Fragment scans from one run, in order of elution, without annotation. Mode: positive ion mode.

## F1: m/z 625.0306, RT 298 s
over 50%	622.0289
10 to 50%	540.0069, 623.0312
up to 10%	393.9708, 455.9880, 477.9894, 558.0164

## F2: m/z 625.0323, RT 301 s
over 50%	622.0289
10 to 50%	540.0064, 623.0310
up to 10%	393.9710, 455.9870, 475.9919, 477.9904, 558.0177

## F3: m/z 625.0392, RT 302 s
over 50%	622.0287
10 to 50%	540.0059, 623.0311
up to 10%	393.9714, 455.9867, 475.9937, 477.9887, 541.0104, 558.0181

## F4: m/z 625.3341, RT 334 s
over 50%	622.0285
10 to 50%	540.0079, 623.0319
up to 10%	393.9713, 455.9897, 475.9947, 477.9901, 541.0095, 558.0170

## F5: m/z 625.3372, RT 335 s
over 50%	622.0287
10 to 50%	540.0057, 623.0319
up to 10%	393.9703, 455.9883, 475.9948, 477.9902, 541.0089, 558.0174

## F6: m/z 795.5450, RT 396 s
over 50%	795.5416
up to 10%	460.8752

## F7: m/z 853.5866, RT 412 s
over 50%	853.5856
up to 10%	366.8747, 638.6169, 644.0198

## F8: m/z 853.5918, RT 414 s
over 50%	853.5855
up to 10%	82.9472, 358.9667, 565.0945, 644.0073, 646.0127, 751.0531, 851.5932

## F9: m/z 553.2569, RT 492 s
over 50%	553.2562
10 to 50%	550.6299
up to 10%	119.0858, 191.0612, 231.0173, 240.9658, 419.1835, 551.6280

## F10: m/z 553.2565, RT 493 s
over 50%	553.2604
10 to 50%	550.6293
up to 10%	80.9446, 126.9749, 157.0850, 216.9227, 419.1933, 551.3295

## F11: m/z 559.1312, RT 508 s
over 50%	559.1317
up to 10%	132.9897, 223.0654, 224.0660, 225.0604, 281.0464, 299.0627, 300.0585, 301.0601, 345.0150, 355.0736, 357.0747, 358.0669, 522.7394

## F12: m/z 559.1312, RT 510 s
over 50%	559.1303
up to 10%	158.9655, 175.0319, 201.0923, 223.0614, 224.0634, 225.0487, 226.9538, 270.9669, 283.0519, 287.0084, 299.0678, 355.0712, 364.1101

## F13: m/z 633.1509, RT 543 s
over 50%	633.1495
up to 10%	184.8881, 223.0638, 227.0403, 287.0104, 299.0605, 301.0665, 341.0284, 343.0198, 355.0711, 356.0717, 357.0706, 358.0722, 373.0998

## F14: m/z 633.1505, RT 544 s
over 50%	633.1500
up to 10%	184.8936, 223.0639, 226.0436, 286.0175, 287.0190, 299.0654, 301.0655, 302.0636, 355.0647, 356.0754, 357.0701, 358.0693, 361.0316

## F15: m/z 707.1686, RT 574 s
over 50%	707.1682
up to 10%	223.0621, 225.0572, 284.8214, 285.0080, 299.0603, 301.0574, 343.0182, 355.0704, 356.0689, 357.0670, 361.0270, 371.1021, 373.0959

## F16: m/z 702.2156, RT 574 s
over 50%	355.0712
10 to 50%	223.0645, 225.0414, 281.0505, 285.0099, 299.0624, 300.0623, 341.0147, 356.0675, 359.0282, 361.0318, 371.1063, 372.1016, 429.0862

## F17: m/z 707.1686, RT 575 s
over 50%	707.1702
up to 10%	107.9692, 190.8995, 202.9007, 216.9228, 223.0645, 225.0550, 242.8476, 284.8131, 298.0799, 348.9830, 356.0685, 357.0600, 705.5162

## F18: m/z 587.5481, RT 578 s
over 50%	587.5498
10 to 50%	558.0180
up to 10%	107.9681, 162.9050, 175.0352, 184.8875, 190.9032, 216.9252, 217.0817, 267.1259, 446.7118, 585.4263

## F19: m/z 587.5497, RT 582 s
over 50%	587.5490
up to 10%	558.0151, 585.4301, 586.0485

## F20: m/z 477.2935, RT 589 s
over 50%	253.0437, 309.1050
10 to 50%	147.1188, 365.1713, 366.1680, 461.2605
up to 10%	138.9087, 177.0091, 254.0440, 271.0522, 293.0719, 307.1142, 310.1058, 462.2489

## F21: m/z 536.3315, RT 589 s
over 50%	282.2807, 309.1039, 365.1664
10 to 50%	253.0436, 281.2979, 283.2827, 299.3057, 310.1056, 366.1715, 421.2311, 499.2730
up to 10%	184.8893, 254.0479, 383.1784

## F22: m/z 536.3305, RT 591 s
over 50%	282.2790
10 to 50%	253.0428, 281.2948, 299.3094, 309.1081, 310.1082, 336.8040, 365.1680, 499.2769
up to 10%	283.2799, 318.7914, 363.1703, 366.1641, 381.7990

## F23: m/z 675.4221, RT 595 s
over 50%	675.4224
up to 10%	80.9487, 158.9692, 180.0780, 184.8898, 284.8156, 295.1120, 342.7704, 343.2228, 375.0185, 446.7115, 587.5557, 588.5499, 671.9512

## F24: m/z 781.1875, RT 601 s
over 50%	781.1874
10 to 50%	355.0694, 357.0691
up to 10%	149.0437, 223.0641, 224.0654, 299.0650, 300.0629, 341.0200, 356.0700, 358.0693, 359.0272, 360.0304, 361.0280

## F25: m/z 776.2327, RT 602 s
over 50%	355.0706
10 to 50%	223.0636, 285.0096, 297.0826, 299.0606, 341.0169, 356.0699, 357.0678, 359.0287, 360.0290, 371.1009, 372.1010, 429.0879, 430.0887

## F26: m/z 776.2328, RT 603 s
over 50%	355.0709
10 to 50%	149.0454, 223.0644, 281.0531, 285.0117, 297.0825, 299.0632, 341.0158, 356.0679, 357.0680, 359.0289, 360.0294, 371.1034, 429.0885

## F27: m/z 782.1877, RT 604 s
over 50%	782.1891
10 to 50%	237.1062, 283.1160, 358.0703, 437.1926
up to 10%	194.0917, 299.0720, 301.0631, 355.0720, 356.0729, 357.0659, 359.0242, 371.1007, 779.5231

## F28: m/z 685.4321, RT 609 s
over 50%	685.4343
10 to 50%	683.4347
up to 10%	190.9007, 238.1312, 355.0639

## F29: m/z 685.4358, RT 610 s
over 50%	685.4365
10 to 50%	190.9022
up to 10%	107.9655, 184.8871, 265.1099, 410.2253, 519.3805, 683.4253

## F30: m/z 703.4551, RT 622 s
over 50%	703.4540
10 to 50%	355.0692
up to 10%	124.0460, 223.0644, 285.0089, 295.1584, 341.0104, 357.0696, 359.0311, 371.1021, 429.0892, 437.1985, 701.4368, 701.5356

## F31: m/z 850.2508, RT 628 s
over 50%	355.0712
10 to 50%	223.0639, 281.0522, 285.0108, 299.0627, 341.0183, 356.0712, 357.0678, 359.0295, 371.1020, 372.1018, 429.0882, 445.1205
up to 10%	430.0916

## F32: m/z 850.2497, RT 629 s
over 50%	355.0705
10 to 50%	223.0637, 281.0508, 285.0097, 297.0822, 299.0623, 341.0193, 356.0704, 357.0680, 359.0279, 371.1007, 372.1024, 429.0880, 445.1196

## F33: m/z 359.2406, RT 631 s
over 50%	359.2396
10 to 50%	133.9742
up to 10%	109.0646, 112.9501, 119.9550, 191.9993

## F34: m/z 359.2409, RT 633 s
over 50%	359.2395
up to 10%	77.0032, 117.9584, 123.0877, 133.9764, 141.0878, 168.9801, 174.0031

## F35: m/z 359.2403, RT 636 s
over 50%	359.2390
10 to 50%	115.9644
up to 10%	97.0668, 116.9733, 130.9970, 174.9858, 218.9921, 357.1851

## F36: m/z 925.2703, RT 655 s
over 50%	355.0707
10 to 50%	223.0636, 281.0508, 285.0100, 299.0625, 356.0707, 357.0681, 359.0280, 371.1023, 372.1025, 429.0888, 430.0885, 445.1199
up to 10%	297.0821

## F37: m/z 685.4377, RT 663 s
over 50%	685.4346
10 to 50%	683.3585
up to 10%	115.9654, 135.0806, 137.0980, 179.0668, 197.0666, 211.1413, 359.0410, 365.1980, 369.1895, 509.0457, 683.4257, 683.6221

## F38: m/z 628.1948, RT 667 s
over 50%	223.0620, 355.0708
10 to 50%	135.0799, 224.0648, 225.0427, 281.0533, 285.0091, 299.0620, 300.0613, 356.0699, 357.0661, 359.0260, 371.1008, 625.0359

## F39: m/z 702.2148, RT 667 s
over 50%	355.0704
10 to 50%	223.0642, 225.0479, 281.0521, 285.0128, 297.0835, 299.0625, 300.0643, 341.0157, 356.0670, 357.0697, 359.0260, 371.1037, 429.0896

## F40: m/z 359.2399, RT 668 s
over 50%	359.2407
10 to 50%	115.9653, 117.9595
up to 10%	67.0555, 109.0653, 125.0639, 133.9717, 158.9873, 174.9994, 186.9892, 188.9867, 225.0158

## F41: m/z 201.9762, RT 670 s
over 50%	114.9559, 133.9746
10 to 50%	73.9304, 115.9786, 116.9523, 116.9728, 131.9753, 132.9677, 135.9708, 143.9700, 149.9849, 151.9864, 161.9689, 200.2373

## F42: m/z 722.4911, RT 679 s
over 50%	495.2666, 551.3286, 607.3909, 685.4363
10 to 50%	496.2700, 552.3319, 608.3940, 663.4531, 664.4544, 686.4382
up to 10%	439.2019, 553.3354, 609.3942, 665.4581

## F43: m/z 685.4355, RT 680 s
over 50%	685.4351

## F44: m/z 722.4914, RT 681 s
over 50%	495.2661, 551.3282, 607.3911, 685.4355
10 to 50%	439.2025, 496.2694, 552.3339, 608.3940, 663.4526, 664.4586, 686.4388
up to 10%	553.3342, 609.3979, 665.4611

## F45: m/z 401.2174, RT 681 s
over 50%	352.6800
10 to 50%	115.9640, 117.9597, 133.9736, 147.1171, 248.0726, 262.0498, 264.0464, 264.1023, 271.1107, 278.0789, 324.6514, 353.1783, 353.6748

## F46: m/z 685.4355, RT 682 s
over 50%	685.4351

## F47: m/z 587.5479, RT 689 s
over 50%	587.5483
up to 10%	177.0870, 181.0820, 197.0755, 231.0587, 267.1199, 321.2360, 431.0873, 459.3328, 558.0164, 585.3395, 585.4069, 585.5408

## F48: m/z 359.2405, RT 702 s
over 50%	359.2415
up to 10%	222.9751, 273.1057, 357.2001, 357.2575

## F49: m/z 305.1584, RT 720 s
over 50%	305.1559
10 to 50%	249.1048
up to 10%	253.9222

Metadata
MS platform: maXis
This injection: run type: blank; method: C18 RP-UHPLC, Bruker maXis Impact
Study: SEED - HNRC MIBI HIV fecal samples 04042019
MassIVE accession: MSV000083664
